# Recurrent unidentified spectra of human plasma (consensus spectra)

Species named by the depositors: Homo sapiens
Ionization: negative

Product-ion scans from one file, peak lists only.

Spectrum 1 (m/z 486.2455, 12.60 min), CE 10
MZ: 486.245
I(rel): 100

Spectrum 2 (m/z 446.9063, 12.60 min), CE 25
MZ: 174.956 242.944 175.959 310.872
I(rel): 100 32 3 3

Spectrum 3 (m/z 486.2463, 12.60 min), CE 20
MZ: 486.245 358.198
I(rel): 100 2

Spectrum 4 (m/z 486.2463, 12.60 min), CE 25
MZ: 486.245 358.198 468.235 340.188 359.201
I(rel): 100 11 3 1 1

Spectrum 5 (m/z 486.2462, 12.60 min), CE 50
MZ: 230.151 358.198 83.051 212.141 340.188 213.125 256.130 359.202 81.035 100.077
I(rel): 100 69 64 39 31 17 10 9 8 7

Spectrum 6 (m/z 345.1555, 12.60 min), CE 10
MZ: 345.155 276.940 208.953 218.982
I(rel): 100 1 1 1

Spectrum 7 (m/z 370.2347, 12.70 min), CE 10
MZ: 370.234 302.898 303.039 233.946 341.865
I(rel): 100 1 1 1 1

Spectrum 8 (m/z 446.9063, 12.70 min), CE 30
MZ: 174.956 242.944 146.961 310.870
I(rel): 100 11 3 3

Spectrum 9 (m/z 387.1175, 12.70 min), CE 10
MZ: 387.117 275.103 297.085 276.106 318.907
I(rel): 100 38 9 4 2

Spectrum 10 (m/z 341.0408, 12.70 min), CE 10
MZ: 341.040 283.082 273.978 273.006 323.854 284.085 146.982 272.928 252.829 273.899
I(rel): 100 15 3 2 2 1 1 1 1 1

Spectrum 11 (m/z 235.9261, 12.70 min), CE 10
MZ: 145.931 101.941 235.926 190.928 166.924
I(rel): 100 21 15 3 3

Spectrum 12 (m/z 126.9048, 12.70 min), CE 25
MZ: 126.905 83.930
I(rel): 100 1

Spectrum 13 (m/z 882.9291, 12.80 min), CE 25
MZ: 275.070 128.035 882.927 185.056 276.074 293.081 239.067 386.102 404.112 748.851
I(rel): 100 98 18 8 8 8 7 5 5 4

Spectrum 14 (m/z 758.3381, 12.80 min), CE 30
MZ: 310.142 153.068 459.681 267.147 113.073 578.295 261.125 460.183 152.072 266.152
I(rel): 100 74 29 26 22 21 20 15 14 13

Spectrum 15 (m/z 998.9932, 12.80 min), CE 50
MZ: 127.053 128.037 145.063 414.194 268.125 283.154 241.067 255.147 220.111 88.042
I(rel): 100 85 59 49 48 35 33 33 29 29

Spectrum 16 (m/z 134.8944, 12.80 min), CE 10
MZ: 134.894 89.024 91.912 89.917 99.925 90.998 90.924
I(rel): 100 11 4 1 1 1 1

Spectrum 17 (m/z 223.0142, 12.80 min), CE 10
MZ: 223.014 187.037 165.055 154.898 194.996 122.845 179.001 204.994 133.906 88.988
I(rel): 100 10 7 6 5 1 1 1 1 1

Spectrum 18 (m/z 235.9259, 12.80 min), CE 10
MZ: 145.930 101.941 235.926 166.924 190.928
I(rel): 100 32 14 6 3

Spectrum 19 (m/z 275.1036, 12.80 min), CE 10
MZ: 275.103 127.051 231.113
I(rel): 100 7 2

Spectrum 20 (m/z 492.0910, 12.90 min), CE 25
MZ: 492.090 412.133 413.137 79.957 356.830 174.956 294.885 278.914 218.982 288.936
I(rel): 100 26 5 4 4 3 2 2 2 2

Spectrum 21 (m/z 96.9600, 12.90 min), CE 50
MZ: 79.957 96.960 78.959
I(rel): 100 37 6

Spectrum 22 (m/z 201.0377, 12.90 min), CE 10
MZ: 89.024 201.037 90.027
I(rel): 100 79 2

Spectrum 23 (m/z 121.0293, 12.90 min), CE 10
MZ: 121.029 61.988
I(rel): 100 2

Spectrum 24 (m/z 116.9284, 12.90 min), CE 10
MZ: 116.928 71.050 74.024 99.925
I(rel): 100 5 2 1

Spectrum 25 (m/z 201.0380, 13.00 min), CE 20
MZ: 89.024 201.038 172.886 90.028
I(rel): 100 3 3 2

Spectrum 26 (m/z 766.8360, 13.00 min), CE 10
MZ: 766.834 112.984 102.955 157.010 248.959 180.972
I(rel): 100 7 3 2 2 1

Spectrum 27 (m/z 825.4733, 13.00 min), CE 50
MZ: 187.110 83.051 357.215 297.146 339.204 169.099 143.120 229.168 213.089 527.320
I(rel): 100 74 72 33 32 28 17 15 14 14

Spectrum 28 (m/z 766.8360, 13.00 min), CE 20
MZ: 766.834 757.829 758.329 112.984 758.829 749.326 102.955 748.823 188.985 248.959
I(rel): 100 40 35 17 12 6 6 4 4 4

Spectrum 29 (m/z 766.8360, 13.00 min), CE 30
MZ: 184.072 354.105 112.984 185.056 757.830 408.115 748.824 128.034 758.332 443.236
I(rel): 100 44 42 40 39 34 32 31 31 24

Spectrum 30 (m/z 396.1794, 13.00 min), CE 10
MZ: 396.178 171.102 328.903
I(rel): 100 6 1

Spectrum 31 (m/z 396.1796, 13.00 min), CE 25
MZ: 171.103 224.069 396.179 172.106 242.080
I(rel): 100 10 9 7 2

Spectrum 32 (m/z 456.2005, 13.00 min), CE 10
MZ: 396.178 456.199 397.182 410.194 320.886
I(rel): 100 60 14 5 3

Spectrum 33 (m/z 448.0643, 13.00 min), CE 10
MZ: 448.063 396.178 397.182 358.054 312.855 242.943 311.933 380.975 233.946 380.064
I(rel): 100 4 2 1 1 1 1 1 1 1

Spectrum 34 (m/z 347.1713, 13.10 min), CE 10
MZ: 347.171 278.914 200.949 210.950 278.937 301.060 278.955 211.907 278.853 302.811
I(rel): 100 3 1 1 1 1 1 1 1 1

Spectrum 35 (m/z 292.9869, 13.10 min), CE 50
MZ: 89.025 152.918 57.976 68.996 129.004 126.905
I(rel): 100 9 7 4 3 3

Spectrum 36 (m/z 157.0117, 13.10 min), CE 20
MZ: 89.024
I(rel): 100

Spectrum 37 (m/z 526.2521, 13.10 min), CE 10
MZ: 526.251 112.985
I(rel): 100 2

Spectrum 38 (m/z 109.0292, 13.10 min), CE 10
MZ: 109.029 64.998
I(rel): 100 1

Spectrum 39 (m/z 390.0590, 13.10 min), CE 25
MZ: 390.058 174.955 357.078 301.972 310.101 232.891 232.003 260.045 277.122 277.144
I(rel): 100 12 10 6 5 4 4 3 3 3

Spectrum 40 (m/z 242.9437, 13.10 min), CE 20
MZ: 174.956 146.961 175.960
I(rel): 100 40 4

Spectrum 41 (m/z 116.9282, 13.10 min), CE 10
MZ: 116.928 71.050 99.925
I(rel): 100 1 1

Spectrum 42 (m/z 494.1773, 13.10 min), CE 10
MZ: 494.176 434.155 426.189 435.158 427.192 389.097
I(rel): 100 42 30 5 4 2

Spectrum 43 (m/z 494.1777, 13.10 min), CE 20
MZ: 426.189 434.156 201.113 427.193 435.159 367.116 389.098 494.177
I(rel): 100 75 15 15 10 10 6 5

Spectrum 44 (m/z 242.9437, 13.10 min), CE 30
MZ: 146.961 174.956 118.966 147.964
I(rel): 100 24 6 2

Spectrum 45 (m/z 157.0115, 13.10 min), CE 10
MZ: 89.024 157.011
I(rel): 100 13

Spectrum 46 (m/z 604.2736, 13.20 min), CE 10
MZ: 604.273
I(rel): 100

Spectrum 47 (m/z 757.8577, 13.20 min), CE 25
MZ: 275.070 128.035 757.856 369.177 239.067 276.074 749.354 164.038 293.081 129.038
I(rel): 100 96 36 18 9 8 7 6 6 5

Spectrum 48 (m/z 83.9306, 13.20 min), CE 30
MZ: 83.931 68.001 81.034
I(rel): 100 3 2

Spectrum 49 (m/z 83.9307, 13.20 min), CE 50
MZ: 83.930 68.001 66.959
I(rel): 100 4 1

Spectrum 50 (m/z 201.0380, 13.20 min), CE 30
MZ: 89.024 172.886 90.028
I(rel): 100 3 2

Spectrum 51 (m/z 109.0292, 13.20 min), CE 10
MZ: 109.029 108.021
I(rel): 100 12

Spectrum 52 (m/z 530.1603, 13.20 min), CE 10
MZ: 530.159 394.889
I(rel): 100 1

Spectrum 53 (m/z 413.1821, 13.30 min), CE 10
MZ: 413.181 344.927 276.941 345.132 286.969 208.953 218.982
I(rel): 100 2 1 1 1 1 1

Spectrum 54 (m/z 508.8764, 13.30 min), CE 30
MZ: 304.914 174.956 237.923 112.986 145.931 304.935 305.917 235.926 304.996 192.983
I(rel): 100 70 6 4 4 3 3 3 3 3

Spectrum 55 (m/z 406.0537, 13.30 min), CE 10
MZ: 406.053 338.911
I(rel): 100 1

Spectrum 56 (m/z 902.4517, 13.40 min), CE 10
MZ: 902.451
I(rel): 100

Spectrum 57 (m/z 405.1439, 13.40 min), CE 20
MZ: 405.143 201.038 157.011 89.024
I(rel): 100 9 4 2

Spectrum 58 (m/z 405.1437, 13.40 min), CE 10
MZ: 405.143 201.037 337.013 269.025 157.011
I(rel): 100 6 2 2 1

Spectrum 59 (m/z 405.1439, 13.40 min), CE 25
MZ: 405.143 201.038 157.011 89.024 96.959
I(rel): 100 8 4 3 2

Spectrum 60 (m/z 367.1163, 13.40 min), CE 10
MZ: 367.116 294.876
I(rel): 100 2

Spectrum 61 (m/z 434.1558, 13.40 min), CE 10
MZ: 434.155 304.914 174.956 365.887
I(rel): 100 5 4 3

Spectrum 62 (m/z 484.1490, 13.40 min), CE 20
MZ: 434.156 435.159 412.864 426.190 484.148
I(rel): 100 13 4 4 2

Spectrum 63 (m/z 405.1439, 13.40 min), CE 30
MZ: 405.143 96.960 89.024 201.038 157.011 200.880
I(rel): 100 9 7 7 3 2

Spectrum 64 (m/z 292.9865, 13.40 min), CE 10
MZ: 157.011 89.024 112.985 224.998 158.014 224.986 203.903 247.893 274.939
I(rel): 100 17 9 8 3 3 3 3 2

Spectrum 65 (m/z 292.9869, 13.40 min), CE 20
MZ: 157.012 89.024 112.986 156.895 224.938 219.898 162.948 57.976 180.912 203.903
I(rel): 100 94 16 5 4 4 4 3 3 3

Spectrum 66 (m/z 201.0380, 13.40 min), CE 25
MZ: 89.024 172.886 90.028
I(rel): 100 3 2

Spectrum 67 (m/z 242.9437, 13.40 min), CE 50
MZ: 118.966 146.961 90.971 83.931
I(rel): 100 53 4 2

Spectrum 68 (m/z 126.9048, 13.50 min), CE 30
MZ: 126.905 83.930
I(rel): 100 1

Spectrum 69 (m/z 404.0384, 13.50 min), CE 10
MZ: 404.038 336.855 201.037 337.012 268.868 269.025 268.885 157.011
I(rel): 100 3 2 1 1 1 1 1

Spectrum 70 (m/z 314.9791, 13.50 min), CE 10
MZ: 246.991 246.945 268.973 247.995 268.868 219.845 314.978 178.948 178.884
I(rel): 100 10 9 8 6 4 4 2 2

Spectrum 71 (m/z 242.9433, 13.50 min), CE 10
MZ: 174.956 175.959
I(rel): 100 3

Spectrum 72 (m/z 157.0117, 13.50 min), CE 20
MZ: 89.024
I(rel): 100

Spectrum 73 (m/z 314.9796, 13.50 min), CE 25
MZ: 167.035 246.992 200.881 112.986 203.001 96.960 178.957 219.845 168.038 224.983
I(rel): 100 99 15 12 10 9 9 9 6 4

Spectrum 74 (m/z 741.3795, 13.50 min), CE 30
MZ: 298.151 241.118 128.034 741.378 181.097 299.153 356.156 242.122 112.984 299.135
I(rel): 100 63 62 15 12 8 7 7 7 6

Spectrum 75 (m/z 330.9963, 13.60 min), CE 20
MZ: 263.008 218.982 264.012 172.977 148.919 235.013 217.002 234.932 104.929 263.051
I(rel): 100 27 6 5 3 3 3 2 2 2

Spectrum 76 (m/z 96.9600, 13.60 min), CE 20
MZ: 96.960 78.959 79.957
I(rel): 100 4 2

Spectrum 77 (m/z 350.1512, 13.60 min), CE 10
MZ: 350.151 146.982 282.957 174.955 281.854
I(rel): 100 4 2 1 1

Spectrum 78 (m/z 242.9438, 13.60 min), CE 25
MZ: 146.961 174.956 175.959 118.966 147.964
I(rel): 100 76 3 2 2

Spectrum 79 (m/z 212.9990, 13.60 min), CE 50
MZ: 68.995 125.873 118.924 150.915 99.925 166.910 123.878 79.957 177.903 83.930
I(rel): 100 19 18 7 7 4 4 4 3 3

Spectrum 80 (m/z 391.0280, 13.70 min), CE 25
MZ: 182.028 174.956 183.032 311.070 232.891
I(rel): 100 7 6 5 3

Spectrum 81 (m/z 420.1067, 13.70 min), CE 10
MZ: 420.106 377.114 344.090 352.853 284.931 333.087 226.048 334.108 352.918 217.047
I(rel): 100 3 3 3 1 1 1 1 1 1

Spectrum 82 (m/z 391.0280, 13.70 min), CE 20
MZ: 182.028 311.070 391.027 174.956 183.032 322.942 232.891 312.073 254.916 276.881
I(rel): 100 25 12 9 6 4 4 3 2 2

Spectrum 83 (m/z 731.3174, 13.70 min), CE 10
MZ: 731.316 112.984 102.955 219.026
I(rel): 100 3 1 1

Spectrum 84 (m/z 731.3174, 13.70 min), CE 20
MZ: 731.316 722.310 722.812 723.312 713.803 713.306 112.984 714.303 102.955 673.800
I(rel): 100 32 26 9 5 4 4 3 2 1

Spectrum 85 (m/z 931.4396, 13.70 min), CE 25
MZ: 330.142 241.119 312.131 184.072 259.130 339.119 331.145 128.035 145.062 428.141
I(rel): 100 34 20 14 12 11 9 5 4 4

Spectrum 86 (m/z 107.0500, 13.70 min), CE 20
MZ: 107.050 65.014
I(rel): 100 1

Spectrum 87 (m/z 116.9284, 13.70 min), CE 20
MZ: 116.928 99.926 71.050 73.029
I(rel): 100 11 2 1

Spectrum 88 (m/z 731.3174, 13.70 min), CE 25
MZ: 722.310 731.316 722.811 713.802 723.312 713.306 714.302 704.793 184.071 443.152
I(rel): 100 90 76 39 28 27 25 15 14 10

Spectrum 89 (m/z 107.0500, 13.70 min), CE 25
MZ: 107.050 65.014
I(rel): 100 1

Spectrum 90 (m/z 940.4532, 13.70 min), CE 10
MZ: 940.451 112.985
I(rel): 100 1

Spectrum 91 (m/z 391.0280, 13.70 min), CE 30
MZ: 182.028 183.032 174.956
I(rel): 100 6 6

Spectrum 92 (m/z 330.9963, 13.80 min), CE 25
MZ: 263.008 218.982 172.977 235.013 217.003 190.988 89.025 264.012 104.929 148.919
I(rel): 100 29 22 14 11 9 8 5 5 5

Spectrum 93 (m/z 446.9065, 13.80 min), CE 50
MZ: 174.956 146.961 148.956 282.875 89.024 118.966 136.909 112.985 136.932 175.959
I(rel): 100 71 5 5 3 3 3 2 2 2

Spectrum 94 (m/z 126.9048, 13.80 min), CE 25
MZ: 126.905 83.930
I(rel): 100 1

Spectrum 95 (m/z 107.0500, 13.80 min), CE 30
MZ: 107.050 65.014
I(rel): 100 1

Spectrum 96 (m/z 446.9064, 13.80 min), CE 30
MZ: 174.956 242.943 310.871 146.961 175.959
I(rel): 100 12 3 3 2

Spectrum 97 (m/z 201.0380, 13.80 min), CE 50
MZ: 89.024 99.926 57.976 172.885 121.029 87.008 90.027
I(rel): 100 6 6 4 3 2 2

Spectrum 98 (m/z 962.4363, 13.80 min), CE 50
MZ: 393.212 215.056 232.071 322.176 277.093 206.055 291.133 433.207 127.052 205.060
I(rel): 100 67 66 64 55 49 48 47 46 39

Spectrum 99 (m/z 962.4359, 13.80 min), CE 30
MZ: 561.265 573.265 433.207 562.268 504.244 490.182 393.212 591.276 419.191 334.175
I(rel): 100 21 14 13 11 8 7 7 6 6

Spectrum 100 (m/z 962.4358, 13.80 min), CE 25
MZ: 561.265 591.276 573.265 962.435 932.424 562.268 603.275 621.286 504.244 902.412
I(rel): 100 36 29 27 26 13 10 8 7 7
